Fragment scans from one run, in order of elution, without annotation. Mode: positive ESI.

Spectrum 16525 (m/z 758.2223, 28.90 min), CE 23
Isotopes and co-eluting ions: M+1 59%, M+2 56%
299.0616 100
429.0884 67
503.1073 62
355.0700 53
415.0362 44
281.0513 40
359.0286 30
239.0951 19
149.0449 11
225.0434 10
221.0845 10
341.0180 9
295.1033 8
167.0557 7

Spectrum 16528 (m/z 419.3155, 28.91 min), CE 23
60.3862 100
73.4072 96
89.5660 95
111.4796 95
357.3476 94
51.6014 90
106.2262 87
130.8851 86
63.1426 85
66.8704 84
74.8918 84
123.3107 76

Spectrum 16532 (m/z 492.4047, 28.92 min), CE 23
159.9981 100
186.1221 92
64.0306 86
357.6703 85
404.8647 85
89.8599 82
400.1873 79
126.8535 79

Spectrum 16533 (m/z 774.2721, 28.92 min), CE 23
202.0886 100
88.9783 90
250.7280 69
364.3184 62
328.6809 60
143.1402 56
653.2925 55

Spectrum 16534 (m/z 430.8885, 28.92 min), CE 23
361.0250 100
360.0276 64
95.8694 62
176.2176 57
123.9089 55
168.9982 48
222.0221 47

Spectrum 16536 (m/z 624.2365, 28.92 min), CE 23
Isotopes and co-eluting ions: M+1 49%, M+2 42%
77.7336 100
66.9540 99
151.9224 97
225.0433 93
140.3409 89
183.5740 85
215.4433 83
197.6165 82

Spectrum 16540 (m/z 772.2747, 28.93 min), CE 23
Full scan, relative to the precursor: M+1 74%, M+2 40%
631.2999 100
121.1594 99
277.7115 97
96.0870 90
100.8658 86
385.8526 84

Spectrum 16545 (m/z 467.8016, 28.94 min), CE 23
358.9709 100
337.6900 87
69.0351 82

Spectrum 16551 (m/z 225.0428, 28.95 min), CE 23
225.0428 100
180.9186 35
149.8508 35
104.0127 34

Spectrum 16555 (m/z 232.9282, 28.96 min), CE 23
103.9074 100
96.1181 96
176.9435 94
120.0991 80
164.0641 78

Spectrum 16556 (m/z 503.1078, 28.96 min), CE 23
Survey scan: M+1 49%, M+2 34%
299.0618 100
415.0365 86
281.0515 38
149.0452 33
167.0550 30
414.0208 29
153.8738 26
407.3259 25
78.0005 24
228.1767 24
97.0342 24
355.0418 24
173.8495 22
78.0291 21

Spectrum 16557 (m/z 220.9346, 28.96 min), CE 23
90.9765 100
202.0656 25
136.8938 15
190.0648 15
92.9968 15

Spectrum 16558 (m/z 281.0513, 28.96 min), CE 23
281.0507 100
102.1079 45
174.1843 36

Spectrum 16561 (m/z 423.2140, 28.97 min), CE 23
423.2146 100
171.9210 13
322.1315 12
102.0347 10
215.9359 10

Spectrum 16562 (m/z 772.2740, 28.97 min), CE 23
640.1385 100
315.0632 99
596.0308 98
477.0710 97
209.2486 94
85.9215 92

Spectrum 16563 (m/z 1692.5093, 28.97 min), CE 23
1435.3446 100
910.2994 86
633.8135 82
170.9395 82
389.8550 78
152.9792 77
167.4565 76
276.1688 73
280.5679 73

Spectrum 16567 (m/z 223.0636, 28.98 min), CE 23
223.0638 100
102.0699 19
136.1316 17
74.0777 16

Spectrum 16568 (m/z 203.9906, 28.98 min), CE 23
203.9907 100
166.0472 15
142.1715 15
88.9784 14
46.9985 11

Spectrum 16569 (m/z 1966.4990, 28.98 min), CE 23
202.0887 100
1607.8207 57
1219.7850 56
1123.7100 52
679.5181 49
203.0704 48

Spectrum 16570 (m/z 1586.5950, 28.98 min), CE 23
202.0887 100
589.9312 69
1545.5172 65
202.0116 61
735.7402 60
168.7174 60
287.9218 60
163.6718 58
477.5642 58
288.2589 56
367.7249 56
407.1981 56
167.3066 54
168.1844 52

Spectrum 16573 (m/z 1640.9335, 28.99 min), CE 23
210.4525 100
198.0436 96
692.8205 93
382.6522 91
620.2010 91
409.8139 90
183.4211 88
332.4011 86
799.1487 84
350.9324 75

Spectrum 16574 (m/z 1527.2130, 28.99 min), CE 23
688.1759 100
628.9569 85
1241.4230 83
601.2881 79
756.2909 72
354.0592 71
635.2953 70
201.0703 70

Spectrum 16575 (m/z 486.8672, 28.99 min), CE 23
359.1968 100
86.0984 93
403.8791 93
254.2784 91
81.9016 83
444.0804 83
59.0510 81
235.8632 80
448.4491 76

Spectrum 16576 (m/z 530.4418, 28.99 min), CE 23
363.2731 100
122.8517 97
257.8266 95
160.8416 95
62.9398 94
513.3145 87

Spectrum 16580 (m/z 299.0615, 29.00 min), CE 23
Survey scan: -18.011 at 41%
299.0605 100
238.1681 98
91.0843 97
67.8965 96
274.0071 95
86.9092 88
78.9863 86
263.8918 84

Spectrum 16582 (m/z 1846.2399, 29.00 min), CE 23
701.2864 100
294.5800 99
580.5988 94
397.8184 91
232.4957 90
890.2933 82
185.1938 75

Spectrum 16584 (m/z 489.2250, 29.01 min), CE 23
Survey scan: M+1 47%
489.2249 100
127.1677 8
277.0836 6
165.9730 6
472.4175 6
87.1114 6
147.1509 6

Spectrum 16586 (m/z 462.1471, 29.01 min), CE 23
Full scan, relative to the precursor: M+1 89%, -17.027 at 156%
356.0652 100
109.7325 99
107.4019 98
441.7918 97
57.7715 93
297.6012 93
292.4644 92
73.7388 90
78.1403 90
79.8320 89
60.8049 86

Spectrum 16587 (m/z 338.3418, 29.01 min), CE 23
338.3422 100
154.0972 37
182.1003 37
211.2256 35
232.8054 32
88.9948 29

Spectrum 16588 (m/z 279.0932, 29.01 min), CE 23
279.0933 100
80.9476 34
276.1489 29
53.9458 29
259.9494 28
159.1446 24

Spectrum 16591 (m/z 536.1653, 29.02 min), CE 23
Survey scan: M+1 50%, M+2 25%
299.0616 100
281.0501 36
503.1091 35
415.0378 32
80.9401 21
106.9446 21
108.9572 20
496.1889 20
242.1264 20
347.8348 19

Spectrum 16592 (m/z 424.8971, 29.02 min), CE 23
231.9122 100
120.9623 81
237.2988 78
129.0239 78
278.3192 76
54.9290 76
170.2011 75
60.9867 70

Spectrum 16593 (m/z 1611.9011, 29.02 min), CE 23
966.8337 100
273.8696 88
278.0344 86
582.0112 82
514.0261 78
457.0201 76
626.4933 72
369.6634 72
180.1812 69

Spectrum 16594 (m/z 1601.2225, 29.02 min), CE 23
591.5558 100
1477.5977 94
367.1053 92
704.6119 87
166.4421 78
349.1790 77
176.9663 76
407.0803 76
775.4211 76
515.7947 72

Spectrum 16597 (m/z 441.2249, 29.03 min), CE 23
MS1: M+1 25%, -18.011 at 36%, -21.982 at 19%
441.2246 100
118.1382 4
414.3762 4
328.9559 4
104.0259 4
371.8438 3

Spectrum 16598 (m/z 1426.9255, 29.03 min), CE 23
1014.2697 100
554.7902 98
195.9049 91
278.1104 88

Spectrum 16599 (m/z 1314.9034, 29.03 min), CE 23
1079.8285 100
228.9376 95
566.0387 93
1305.5333 91
155.8154 91
187.8408 89
248.9537 81
254.2336 79
165.8175 79

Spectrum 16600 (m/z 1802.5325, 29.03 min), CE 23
418.2560 100
303.6254 96
177.2181 93
1013.5294 92
227.8828 92
479.6831 87
792.6521 87
311.8665 86
1250.9313 86
501.8683 85
215.1090 84
199.6319 82
162.5063 82
339.3765 78

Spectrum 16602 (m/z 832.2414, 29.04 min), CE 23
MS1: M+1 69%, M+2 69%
355.0698 100
299.0612 43
429.0892 27
239.0950 20
415.0374 17
221.0855 14
281.0519 12
107.9669 9
167.0558 9
532.7076 8
184.8348 8
626.9387 8
149.8266 7
204.8929 7

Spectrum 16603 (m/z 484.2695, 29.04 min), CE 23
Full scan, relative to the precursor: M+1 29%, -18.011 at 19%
357.2826 100
311.4622 97
57.4849 88
100.7385 86
226.4486 84
57.6506 83
56.6032 82
154.2236 81
86.9564 76

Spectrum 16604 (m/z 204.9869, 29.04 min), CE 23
204.9867 100
88.9783 26
125.8474 11

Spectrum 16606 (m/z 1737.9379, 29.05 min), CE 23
1226.6365 100
378.3118 93
387.3004 90
1331.8899 85
341.3938 81
226.1216 74
195.7504 73
180.6963 71
413.4457 66

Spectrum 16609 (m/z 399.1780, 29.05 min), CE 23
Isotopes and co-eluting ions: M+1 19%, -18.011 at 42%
399.1778 100
90.6498 3
372.0649 3
93.7377 2
82.0073 2
65.5921 2
97.4550 2
50.2160 2
65.3600 2
64.7684 2

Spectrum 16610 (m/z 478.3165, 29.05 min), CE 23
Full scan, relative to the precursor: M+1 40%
202.0888 100
399.3688 77
218.7641 69
75.0790 58
73.0208 53
69.9037 53

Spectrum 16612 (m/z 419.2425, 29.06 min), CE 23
185.9904 100
211.1051 100
70.0088 97
338.9055 96
177.2072 95
293.0722 92
74.0134 91
60.9978 90

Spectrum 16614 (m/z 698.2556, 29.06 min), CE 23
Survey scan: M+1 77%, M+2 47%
369.1227 100
295.1030 90
225.0428 56
236.8126 54
249.1359 50
328.2195 47
232.0201 45
124.8851 45
278.0240 44
83.0993 41

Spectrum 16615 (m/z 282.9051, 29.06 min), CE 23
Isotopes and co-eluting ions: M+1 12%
122.3968 100
76.0312 95
221.0380 84
96.8422 83
65.6165 83
101.6089 81
55.1072 72

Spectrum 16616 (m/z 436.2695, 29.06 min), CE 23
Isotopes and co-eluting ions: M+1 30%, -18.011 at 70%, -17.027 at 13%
133.8565 100
225.0136 98
132.8553 88
176.8662 87

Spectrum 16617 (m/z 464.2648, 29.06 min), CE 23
331.2253 100
124.0684 95
404.7862 92
350.0491 81
88.9046 77
76.9059 75
60.9107 74

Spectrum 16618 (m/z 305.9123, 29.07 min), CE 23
88.5010 100
269.9944 96
256.0144 88
61.6523 83
101.3943 82
54.2238 73
133.6854 71
62.1576 71
50.5882 70
83.6170 68

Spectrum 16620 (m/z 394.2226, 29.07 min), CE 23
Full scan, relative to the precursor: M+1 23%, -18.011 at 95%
134.0365 100
191.0437 83
382.1063 82
184.0900 80
80.9485 79
60.0561 73
386.0258 72
164.2063 71

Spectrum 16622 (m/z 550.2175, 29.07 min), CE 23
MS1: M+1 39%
106.9121 100
147.1504 93
102.9636 88
135.8991 86
359.2227 77
92.9677 71
71.0424 70
75.0196 69

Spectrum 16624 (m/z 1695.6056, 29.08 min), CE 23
159.3352 100
780.0197 94
454.9550 88
456.8553 86
456.4799 83
455.5908 81

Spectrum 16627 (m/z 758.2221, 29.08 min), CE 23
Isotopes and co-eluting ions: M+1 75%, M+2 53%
299.0619 100
429.0889 57
415.0366 49
503.1086 48
355.0695 40
281.0513 34
359.0287 34
239.0950 19
221.0847 18
341.0186 11
225.0432 11
295.1033 10
149.0451 6
80.9481 4

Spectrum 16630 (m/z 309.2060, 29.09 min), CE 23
57.2788 100
50.0190 97
125.1654 94
197.5266 82

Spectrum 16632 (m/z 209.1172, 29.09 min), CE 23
209.1171 100
135.0803 93

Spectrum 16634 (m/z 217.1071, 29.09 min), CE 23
217.1069 100
155.0710 41
69.1029 33
159.8100 27

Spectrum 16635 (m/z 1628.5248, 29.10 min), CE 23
1270.0679 100
212.5175 85
787.2540 84
305.5983 82
154.9947 79
185.4125 78

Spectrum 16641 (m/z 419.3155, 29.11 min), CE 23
234.0858 100
286.8095 97
87.9943 88
94.8731 84

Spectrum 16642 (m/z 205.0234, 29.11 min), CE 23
205.0231 100
88.9783 15
70.0518 11
88.8933 10

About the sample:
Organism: Homo sapiens
Instrument: Thermo Orbitrap Exploris 240
Preparation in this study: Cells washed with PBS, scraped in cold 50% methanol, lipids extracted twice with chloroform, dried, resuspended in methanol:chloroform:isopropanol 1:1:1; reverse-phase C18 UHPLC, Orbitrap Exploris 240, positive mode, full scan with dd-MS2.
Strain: HFF-hTERT fibroblasts
Treatment: HCMV infection (TB40/E-GFP)
Material: cultured fibroblast cells
Time: 48 hours post infection
Run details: chromatography: Reversed phase; Phenomenex Kinetex C18 (100 x 2.1mm,2.6um)
Study: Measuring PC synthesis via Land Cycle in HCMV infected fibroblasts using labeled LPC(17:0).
